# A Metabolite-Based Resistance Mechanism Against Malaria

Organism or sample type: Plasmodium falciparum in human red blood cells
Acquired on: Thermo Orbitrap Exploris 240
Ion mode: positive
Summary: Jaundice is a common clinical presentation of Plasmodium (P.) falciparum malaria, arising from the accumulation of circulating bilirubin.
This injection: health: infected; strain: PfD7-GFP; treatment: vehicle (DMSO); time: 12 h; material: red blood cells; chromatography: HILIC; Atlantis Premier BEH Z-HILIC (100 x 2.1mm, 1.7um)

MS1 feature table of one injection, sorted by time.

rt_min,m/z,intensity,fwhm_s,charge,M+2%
7.40,241.0791,7.7e4,5,-,-
7.41,215.1386,2.2e5,6,1,-
7.44,113.1071,3.1e5,6,-,-
7.44,186.9806,1.1e5,97,-,-
7.46,305.1476,2.0e5,4,-,-
7.46,184.1804,1.2e5,24,-,-
7.46,143.1540,7.8e4,21,-,-
7.46,112.0948,7.6e4,36,-,-
7.47,258.8988,8.1e4,4,-,-
7.49,79.9895,1.6e5,3,-,-
7.49,230.1514,1.3e5,5,-,-
7.49,368.2190,1.1e5,9,-,-
7.49,264.8440,6.9e4,4,-,-
7.51,103.0387,1.9e5,5,-,-
7.51,79.0210,1.6e5,6,-,-
7.51,189.0520,8.7e4,8,-,-
7.51,102.0911,7.2e4,5,-,-
7.52,277.1042,3.9e5,14,1,-
7.52,233.0781,3.2e5,8,1,8
7.52,202.1434,1.4e5,6,1,-
7.52,190.1434,1.1e5,7,-,-
7.52,241.1466,6.5e4,29,-,-
7.52,459.3073,6.2e4,24,-,-
7.54,321.1304,1.2e5,31,-,-
7.54,176.1278,9.1e4,6,-,-
7.54,509.8758,8.7e4,13,1,-
7.54,593.8371,6.6e4,14,-,-
7.55,188.1009,3.7e5,8,1,-
7.55,165.0543,1.8e5,7,-,-
7.57,425.9148,1.4e5,14,-,-
7.57,341.9536,1.1e5,13,1,-
7.57,81.9876,8.2e4,6,-,-
7.57,700.1365,6.9e4,30,-,-
7.60,530.2809,3.5e5,6,1,5
7.60,568.2366,1.6e5,7,1,-
7.60,60.3037,1.0e5,5,-,-
7.61,222.9402,2.5e5,6,-,-
7.61,260.8961,1.6e5,6,-,-
7.61,344.8571,9.6e4,6,-,-
7.61,606.1923,6.6e4,6,1,-
7.64,300.0838,2.0e5,5,-,-
7.64,338.0395,7.6e4,5,-,-
7.66,264.0125,1.0e5,13,-,-
7.66,104.0703,7.2e4,5,-,-
7.67,230.0784,2.6e5,6,-,-
7.67,122.9271,1.6e5,9,-,-
7.69,192.1226,4.9e5,7,1,-
7.69,837.5932,1.5e5,14,-,-
7.69,290.8298,8.5e4,10,-,-
7.69,839.5916,6.6e4,8,-,-
7.71,210.8817,3.1e5,11,-,-
7.71,81.9876,2.1e5,12,-,-
7.71,280.8179,1.6e5,28,-,-
7.71,69.6328,1.0e5,9,-,-
7.71,144.1016,9.5e4,5,-,-
7.71,282.8154,9.5e4,27,-,-
7.71,261.1441,8.9e4,4,-,-
7.71,62.0599,6.6e4,9,-,-
7.72,87.0438,3.6e5,5,-,-
7.72,714.6485,3.6e5,11,1,19
7.72,86.0598,3.2e5,6,-,-
7.72,60.3037,2.9e5,9,-,-
7.72,798.6099,2.2e5,12,1,22
7.72,882.5711,1.4e5,8,-,-
7.72,214.0835,1.4e5,4,-,-
7.72,60.5257,1.1e5,9,-,-
7.72,881.5737,9.6e4,16,-,-
7.72,292.8339,9.3e4,10,-,-
7.72,72.7121,8.6e4,10,-,-
7.72,740.3475,6.9e4,5,-,-
7.74,630.6871,4.7e5,10,1,17
7.74,878.5744,4.6e5,12,1,90
7.74,378.8039,3.1e5,10,-,-
7.74,112.8955,1.6e5,36,-,-
7.74,126.9205,1.6e5,12,-,-
7.74,838.5924,1.5e5,13,-,-
7.74,166.9504,1.1e5,13,-,-
7.75,122.9276,1.7e5,7,-,-
7.75,448.7402,7.7e4,14,-,-
7.77,836.5938,1.2e5,11,-,-
7.77,122.9283,7.8e4,5,-,-
7.83,610.7173,1.4e5,7,-,-
7.83,694.6786,9.6e4,7,-,-
7.83,612.7154,6.8e4,8,-,-
7.83,532.7015,6.5e4,8,-,-
7.85,118.0860,4.4e5,7,-,-
7.85,442.7952,2.3e5,10,-,-
7.85,526.7563,2.1e5,8,1,42
7.85,276.8708,1.0e5,34,-,-
7.85,156.0418,8.4e4,17,-,-
7.85,444.7932,8.3e4,16,-,-
7.86,274.8728,4.4e5,34,-,-
7.86,116.0703,3.8e5,49,-,-
7.86,358.8340,2.1e5,30,1,30
7.88,233.0782,2.9e5,25,1,8
7.88,200.0680,1.7e5,7,-,-
7.88,189.0520,1.0e5,31,-,-
7.89,368.2191,1.3e5,30,1,-
7.89,166.0859,1.0e5,68,-,-
7.89,510.7825,6.4e4,13,-,-
7.91,182.0574,1.1e5,11,-,-
7.91,256.0812,9.6e4,9,1,-
7.92,190.9115,1.0e5,40,-,-
7.92,426.8213,7.2e4,16,-,-
7.92,342.8601,6.5e4,17,-,-
7.92,112.0948,6.5e4,35,-,-
7.99,194.1172,4.1e5,32,-,-
7.99,258.8989,1.1e5,26,-,-
8.02,230.0785,9.3e4,8,-,-
8.03,617.1787,9.9e4,31,-,-
8.03,264.8441,9.1e4,21,-,-
8.05,306.1509,8.4e4,20,-,-
8.06,307.1431,2.7e5,21,1,14
8.14,69.0446,6.9e4,41,-,-
8.15,184.1805,1.4e5,31,-,-
8.15,260.1059,6.4e4,11,1,-
8.17,118.0860,5.4e5,19,-,-
8.17,186.9806,9.0e4,30,-,-
8.17,97.0758,6.7e4,33,-,-
8.20,185.9830,2.1e5,30,-,-
8.22,143.1540,8.0e4,31,-,-
8.23,118.0860,4.8e5,15,-,-
8.23,72.0806,2.5e5,31,-,-
8.23,440.2496,1.1e5,24,-,-
8.26,195.1225,2.1e5,32,1,-
8.26,239.1485,2.0e5,30,1,-
8.26,256.1751,8.3e4,30,1,-
8.26,117.1384,7.0e4,30,-,-
8.28,115.1227,2.9e5,30,1,-
8.28,130.1588,2.8e5,32,1,-
8.28,616.1753,2.5e5,31,-,-
8.28,184.9852,2.3e5,30,-,-
8.28,261.1441,1.2e5,16,1,-
8.29,182.1648,1.2e5,31,1,-
8.29,300.2011,7.4e4,31,-,-
8.31,217.1042,1.1e5,7,-,-
8.31,310.1392,1.1e5,12,1,-
8.31,96.9215,1.0e5,6,-,-
8.31,261.1304,8.0e4,4,-,-
8.32,733.9949,1.2e5,5,-,-
8.32,731.9978,9.9e4,5,-,-
8.32,735.9919,8.9e4,6,-,-
8.32,160.0965,6.3e4,23,-,-
8.35,340.0466,1.9e5,6,-,-
8.35,336.0526,1.1e5,6,-,-
8.37,285.0465,3.5e5,6,-,-
8.37,338.0497,2.3e5,6,-,-
8.37,287.0436,2.2e5,6,-,-
8.37,283.0495,2.1e5,6,-,-
8.37,177.0431,1.9e5,6,-,-
8.37,179.0402,1.8e5,6,-,-
8.37,707.0744,1.6e5,6,-,-
8.37,552.0592,1.2e5,6,-,-
8.37,554.0561,1.1e5,5,1,26
8.37,553.0577,1.1e5,5,-,-
8.37,721.0536,8.6e4,6,-,-
8.37,551.0606,8.0e4,5,-,-
8.37,342.0437,7.6e4,6,-,-
8.37,289.0406,7.2e4,6,-,-
8.37,239.1057,6.9e4,4,-,-
8.37,79.2300,6.7e4,5,-,-
8.40,80.9476,4.6e5,3,-,-
8.42,82.9446,5.3e5,3,-,-
8.42,718.0208,2.6e5,3,-,-
8.42,720.0179,2.1e5,4,-,-
8.42,716.0238,2.0e5,3,-,-
8.42,722.0149,1.2e5,3,-,-
8.42,714.0269,1.1e5,3,-,-
8.42,290.0019,1.1e5,3,-,-
8.42,720.9793,1.1e5,3,-,-
8.42,724.9732,1.0e5,4,-,-
8.42,288.0048,7.7e4,3,-,-
8.42,343.0050,7.7e4,3,-,-
8.42,291.9989,7.2e4,3,-,-
8.42,93.0187,6.4e4,3,-,-
8.43,90.9762,5.0e5,4,-,-
8.43,206.8933,2.7e5,5,-,-
8.45,256.8202,4.2e5,4,-,-
8.45,138.9061,3.9e5,4,-,-
8.45,254.8232,3.2e5,4,-,-
8.45,200.8588,2.7e5,5,-,-
8.45,372.7372,2.6e5,4,-,-
8.45,140.9032,2.2e5,5,-,-
8.45,374.7342,2.1e5,4,-,-
8.45,318.7728,2.0e5,4,-,-
8.45,258.8172,1.9e5,4,-,-
8.45,370.7401,1.4e5,4,-,-
8.45,376.7313,7.9e4,4,-,-
8.45,748.7143,7.7e4,3,-,-
8.45,87.0438,6.5e4,9,-,-
8.46,104.0703,4.7e5,6,1,-
8.46,148.9349,4.4e5,4,-,-
8.46,322.8105,4.3e5,4,-,-
8.46,440.7246,3.6e5,4,-,-
8.46,490.6513,3.5e5,3,-,-
8.46,434.6898,3.2e5,3,-,-
8.46,326.8046,3.2e5,4,-,-
8.46,488.6542,3.1e5,3,-,-
8.46,382.7660,2.9e5,4,-,-
8.46,428.6986,2.4e5,3,-,-
8.46,492.6484,2.2e5,3,-,-
8.46,384.7631,2.0e5,4,-,-
8.46,264.8520,1.8e5,5,-,-
8.46,784.4375,1.3e5,3,-,-
8.46,121.9741,1.1e5,5,-,-
8.46,436.6869,9.3e4,3,-,-
8.48,468.8138,5.5e5,5,-,-
8.48,470.8109,5.4e5,5,-,-
8.48,146.1649,4.8e5,7,-,-
8.48,276.8778,4.4e5,5,-,-
8.48,460.7822,4.1e5,4,-,-
8.48,390.7978,3.8e5,4,-,-
8.48,528.7693,3.2e5,4,-,-
8.48,526.7723,3.2e5,3,-,-
8.48,458.7852,3.1e5,4,-,-
8.48,450.7533,2.9e5,4,-,-
8.48,596.7567,2.8e5,4,-,-
8.48,518.7406,2.7e5,4,-,-
8.48,404.8207,2.6e5,4,-,-
8.48,394.7918,2.6e5,4,-,-
8.48,586.7278,2.4e5,3,-,-
8.48,105.0421,2.3e5,9,-,-
8.48,594.7596,2.2e5,4,-,-
8.48,173.0781,2.2e5,9,-,-
8.48,462.7791,2.1e5,4,-,-
8.48,336.8334,2.0e5,4,-,-
8.48,530.7663,1.8e5,3,-,-
8.48,452.7503,1.8e5,4,-,-
8.48,266.8490,1.8e5,4,-,-
8.48,210.8876,1.8e5,5,-,-
8.48,508.7118,1.7e5,3,-,-
8.48,448.7563,1.6e5,4,-,-
8.48,520.7375,1.6e5,4,-,-
8.48,305.1565,1.4e5,12,-,-
8.48,598.7533,1.4e5,3,-,-
8.48,64.0146,1.3e5,8,-,-
8.48,305.1478,1.3e5,5,-,-
8.48,588.7248,1.2e5,3,-,-
8.48,129.1384,7.9e4,5,-,-
8.48,720.7046,7.6e4,4,-,-
8.48,273.1668,7.2e4,23,-,-
8.48,331.2086,6.7e4,17,-,-
8.48,268.8461,6.1e4,4,-,-
8.49,536.8011,4.9e5,4,-,-
8.49,538.7981,4.7e5,4,-,-
8.49,606.7853,3.7e5,4,-,-
8.49,604.7883,3.3e5,5,-,-
8.49,672.7758,3.2e5,5,-,-
8.49,674.7725,2.6e5,5,-,-
8.49,664.7439,2.3e5,4,-,-
8.49,150.9320,1.9e5,6,-,-
8.49,732.7310,1.5e5,4,-,-
8.49,346.8622,1.4e5,5,-,-
8.49,472.8077,1.4e5,4,-,-
8.49,540.7952,1.3e5,5,-,-
8.49,662.7469,1.3e5,4,-,-
8.49,414.8495,1.3e5,5,-,-
8.49,808.7500,1.2e5,4,-,-
8.49,800.7181,1.0e5,4,-,-
8.49,608.7823,1.0e5,4,-,-
8.49,666.7411,9.6e4,4,-,-
8.49,278.8749,7.3e4,4,-,-
8.49,876.7368,6.3e4,6,-,-
8.51,682.8044,4.9e5,5,1,60
8.51,750.7915,3.7e5,5,1,56
8.51,818.7789,2.0e5,7,1,77
8.51,742.7599,1.7e5,5,-,-
8.51,740.7627,1.4e5,4,-,-
8.51,810.7470,1.3e5,4,-,-
8.51,132.0029,1.1e5,7,-,-
8.51,482.8363,9.3e4,5,-,-
8.51,550.8238,8.1e4,5,-,-
8.51,65.0126,6.8e4,6,-,-
8.51,823.7933,6.4e4,4,1,-
8.52,828.8075,3.8e5,7,1,40
8.52,886.7661,1.4e5,7,1,52
8.52,135.0026,1.3e5,7,-,-
8.52,270.9773,1.2e5,6,-,-
8.52,794.8135,1.2e5,6,1,-
8.52,857.7864,6.4e4,5,-,-
8.52,267.9776,6.2e4,4,-,-
8.54,838.8363,4.0e5,6,1,-
8.54,896.7947,1.8e5,7,1,33
8.54,765.8347,1.1e5,5,-,-
8.54,862.8011,1.0e5,6,1,-
8.54,62.9879,8.9e4,7,-,-
8.54,804.8424,8.6e4,5,-,-
8.54,349.1826,6.9e4,7,-,-
8.54,166.0859,6.8e4,7,-,-
8.55,799.8282,1.0e5,6,-,-
8.55,867.8158,9.6e4,6,1,-
8.55,833.8219,7.8e4,6,1,-
8.59,320.1323,7.6e4,7,-,-
8.59,299.1823,6.2e4,15,-,-
8.60,132.1016,4.7e5,26,-,-
8.60,217.1043,3.5e5,12,1,-
8.60,261.1304,3.3e5,14,1,-
8.60,116.0704,2.4e5,30,-,-
8.60,261.1805,1.9e5,19,-,-
8.62,250.0408,9.6e4,6,-,-
8.62,117.1384,7.7e4,62,-,-
8.63,144.1017,2.7e5,7,1,-
8.63,446.8870,1.0e5,13,-,-
8.63,514.8742,7.4e4,10,-,-
8.65,194.1172,3.6e5,24,-,-
8.65,378.8997,1.1e5,14,-,-
8.65,436.8582,7.2e4,11,-,-
8.65,349.8914,6.5e4,18,-,-
8.65,504.8456,6.2e4,9,-,-
8.66,130.1588,2.9e5,20,-,-
8.66,368.8709,7.1e4,11,-,-
8.68,242.9250,2.5e5,21,-,-
8.68,232.8963,1.4e5,14,-,-
8.68,310.9124,8.3e4,17,-,-
8.72,305.1478,2.6e5,10,1,40
8.74,261.1441,2.7e5,6,1,-
8.74,184.1805,1.7e5,43,-,-
8.80,113.1071,3.5e5,23,-,-
8.82,132.0765,5.2e5,3,-,-
8.82,187.1074,3.7e5,6,1,-
8.82,245.1063,1.2e5,11,-,-
8.83,115.1227,3.1e5,17,-,-
8.85,72.0806,2.5e5,33,-,-
8.85,230.0954,1.2e5,8,1,-
8.88,118.0860,4.0e5,13,-,-
8.89,130.1588,2.7e5,45,-,-
8.89,184.9852,2.1e5,18,-,-
8.89,176.0291,2.1e5,12,-,-
8.89,90.9764,1.3e5,20,-,-
8.91,129.1020,1.1e5,42,-,-
8.91,278.1230,8.9e4,14,1,-
8.92,86.0598,8.7e4,12,-,-
8.95,247.1285,9.1e4,6,-,-
8.95,256.1751,8.2e4,60,-,-
8.97,406.1313,2.3e5,7,1,-
8.97,422.1053,1.4e5,7,1,-
8.97,384.1494,7.9e4,11,1,-
8.98,247.1397,3.0e5,10,1,-
8.98,171.0357,1.3e5,12,-,-
9.00,167.1540,1.1e5,67,-,-
9.02,329.0914,1.4e5,9,1,-
9.02,244.0277,9.8e4,13,-,-
9.03,307.1096,4.1e5,10,1,-
9.03,136.0478,4.0e5,13,-,-
9.03,133.0735,3.7e5,12,1,-
9.03,438.1788,3.4e5,8,1,-
9.03,192.0142,2.4e5,13,-,-
9.03,547.2661,1.9e5,7,1,-
9.03,172.0304,1.9e5,14,-,-
9.03,378.1775,1.0e5,12,-,-
9.03,264.1428,9.7e4,7,-,-
9.03,249.1553,9.2e4,12,-,-
9.03,432.1708,9.1e4,7,-,-
9.03,569.2478,8.8e4,8,1,-
9.03,460.1607,8.7e4,9,-,-
9.03,166.0859,8.3e4,43,-,-
9.03,300.2012,8.2e4,58,-,-
9.05,114.0660,3.5e5,19,-,-
9.05,616.1754,2.2e5,66,1,-
9.05,509.2466,2.1e5,11,1,-
9.05,152.0218,1.5e5,13,-,-
9.05,323.0835,8.7e4,10,-,-
9.05,277.1043,6.5e4,58,-,-
9.06,356.1957,1.2e5,9,-,-
9.06,134.0185,9.9e4,11,-,-
9.08,113.1071,2.9e5,4,-,-
9.08,120.0653,2.4e5,3,-,-
9.08,94.0618,1.6e5,11,-,-
9.08,400.1594,6.7e4,12,-,-
9.09,162.1122,1.1e5,27,-,-
9.11,263.0822,5.2e5,15,-,-
9.11,247.1083,3.3e5,15,-,-
9.11,368.2191,8.8e4,14,1,-
9.12,317.1450,6.3e4,7,-,-
9.16,114.0659,3.2e5,6,-,-
9.19,72.0806,2.2e5,35,-,-
9.19,74.0949,9.2e4,9,-,-
9.20,169.9855,8.9e4,8,-,-
9.20,156.1492,6.1e4,60,-,-
9.22,164.0291,3.7e5,12,1,-
9.22,180.0030,2.3e5,11,1,8
9.22,124.0787,2.2e5,9,-,-
9.22,102.0547,1.3e5,9,-,-
9.22,217.1291,1.3e5,9,1,-
9.22,126.0217,1.2e5,8,-,-
9.22,305.0690,9.7e4,9,-,-
9.23,129.0656,3.5e5,10,1,-
9.26,217.1179,3.6e5,12,1,-
9.28,263.0869,6.2e4,6,-,-
9.31,194.1172,2.7e5,39,-,-
9.31,100.1118,1.2e5,63,-,-
9.34,114.0659,3.3e5,15,-,-
9.34,143.1540,8.9e4,60,-,-
9.34,216.9222,6.7e4,16,-,-
9.36,242.9249,7.6e4,17,-,-
9.37,226.9511,1.2e5,16,-,-
9.37,305.1476,6.5e4,14,1,42
9.42,102.1275,1.6e5,78,-,-
9.42,385.1282,1.2e5,9,1,-
9.42,114.0911,1.1e5,61,-,-
